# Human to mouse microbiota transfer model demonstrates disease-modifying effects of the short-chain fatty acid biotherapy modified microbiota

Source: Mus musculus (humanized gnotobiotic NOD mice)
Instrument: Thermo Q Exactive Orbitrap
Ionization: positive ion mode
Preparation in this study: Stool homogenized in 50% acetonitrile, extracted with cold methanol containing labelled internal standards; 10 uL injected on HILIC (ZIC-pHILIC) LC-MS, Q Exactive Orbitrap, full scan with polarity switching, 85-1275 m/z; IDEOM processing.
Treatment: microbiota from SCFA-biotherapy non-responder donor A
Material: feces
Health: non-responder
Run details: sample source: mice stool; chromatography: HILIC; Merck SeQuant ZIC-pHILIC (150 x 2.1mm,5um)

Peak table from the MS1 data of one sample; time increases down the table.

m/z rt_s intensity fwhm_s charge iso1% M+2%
138.112 1259 1.4e6 15 - - -
314.160 1259 1.4e6 40 - - -
274.213 1260 4.5e6 13 - - -
362.204 1260 3.6e6 14 - - -
391.217 1260 3.0e6 19 - - -
302.143 1260 2.3e6 21 - - -
284.161 1260 1.3e6 28 - - -
341.171 1261 5.2e6 22 1 21 -
444.234 1261 3.3e6 12 1 27 -
289.166 1261 1.2e6 29 - - -
353.186 1262 1.7e6 19 - - -
373.197 1263 4.9e6 17 - - -
455.244 1263 1.3e6 14 - - -
286.148 1263 1.2e6 15 - - -
224.141 1264 2.4e6 12 - - -
203.103 1264 1.4e6 22 - - -
456.246 1264 1.3e6 12 - - -
203.141 1264 1.2e6 17 - - -
297.145 1265 3.9e6 21 1 24 -
429.247 1265 3.6e6 23 1 27 -
262.156 1265 3.5e6 29 - - -
442.219 1265 1.5e6 16 - - -
377.202 1267 2.6e6 21 - - -
362.172 1267 1.4e6 13 - - -
130.087 1268 2.6e6 20 - - -
325.189 1268 2.5e6 14 - - -
375.196 1268 1.5e6 14 - - -
147.113 1269 2.4e6 20 - - -
291.156 1269 1.8e6 18 - - -
409.164 1269 1.6e6 13 - - -
463.201 1269 1.3e6 30 - - -
210.133 1269 1.2e6 14 - - -
106.086 1269 5.1e6 21 - - -
386.192 1269 3.5e6 17 1 18 -
166.108 1269 3.0e6 38 - - -
317.097 1269 2.9e6 17 - - -
92.071 1269 2.8e6 23 - - -
263.139 1269 2.5e6 33 - - -
327.155 1269 2.5e6 88 - - -
377.194 1269 2.4e6 21 - - -
155.118 1269 2.1e6 32 - - -
244.165 1269 2.1e6 15 - - -
211.108 1269 1.8e6 26 - - -
426.199 1269 1.8e6 19 - - -
435.198 1269 1.8e6 14 - - -
118.086 1269 1.5e6 21 - - -
110.060 1269 1.2e6 12 - - -
372.187 1269 1.2e6 30 - - -
340.187 1270 6.2e6 16 1 26 -
134.118 1270 3.1e6 19 - - -
324.157 1270 2.0e6 15 - - -
433.218 1270 1.4e6 12 - - -
342.155 1270 1.2e6 53 - - -
338.171 1271 1.9e6 22 - - -
213.107 1271 1.8e6 13 - - -
213.090 1271 1.8e6 17 - - -
283.129 1271 1.2e6 18 - - -
213.152 1271 1.2e6 19 - - -
270.155 1273 1.3e6 10 - - -
308.161 1273 1.2e6 20 - - -
425.192 1274 5.3e6 21 - - -
368.182 1274 4.7e6 17 1 24 -
296.161 1274 3.0e6 18 - - -
459.198 1274 1.6e6 19 - - -
274.177 1275 1.6e6 15 - - -
196.109 1275 1.3e6 19 - - -
230.150 1276 1.2e6 20 - - -
398.192 1277 5.8e6 32 - - -
188.140 1277 1.6e6 21 - - -
404.203 1278 3.9e6 12 - - -
228.123 1279 1.6e6 26 - - -
442.199 1281 3.1e6 12 1 28 -
252.135 1281 2.2e6 12 - - -
458.214 1281 1.2e6 11 - - -
335.172 1282 3.3e6 17 - - -
202.144 1282 2.6e6 27 - - -
465.210 1282 2.3e6 16 - - -
429.187 1282 2.0e6 23 - - -
260.197 1282 1.9e6 18 - - -
272.150 1282 1.2e6 46 - - -
359.182 1283 6.2e6 44 - - -
214.155 1283 2.4e6 15 - - -
331.150 1283 6.1e6 18 1 17 -
415.172 1283 3.3e6 26 - - -
407.203 1283 3.1e6 15 1 39 -
357.166 1283 2.4e6 22 - - -
327.203 1283 2.3e6 17 1 23 -
256.139 1284 2.2e6 31 - - -
359.162 1284 1.4e6 20 - - -
133.097 1287 5.0e6 13 - - -
116.071 1287 3.5e6 11 - - -
236.176 1287 2.7e6 17 - - -
229.155 1287 1.9e6 11 - - -
150.092 1287 1.7e6 29 - - -
195.113 1288 4.3e6 28 - - -
132.102 1288 2.8e6 21 - - -
387.176 1288 2.3e6 42 - - -
257.161 1288 1.9e6 19 - - -
341.135 1288 1.5e6 7 - - -
282.156 1288 1.4e6 16 - - -
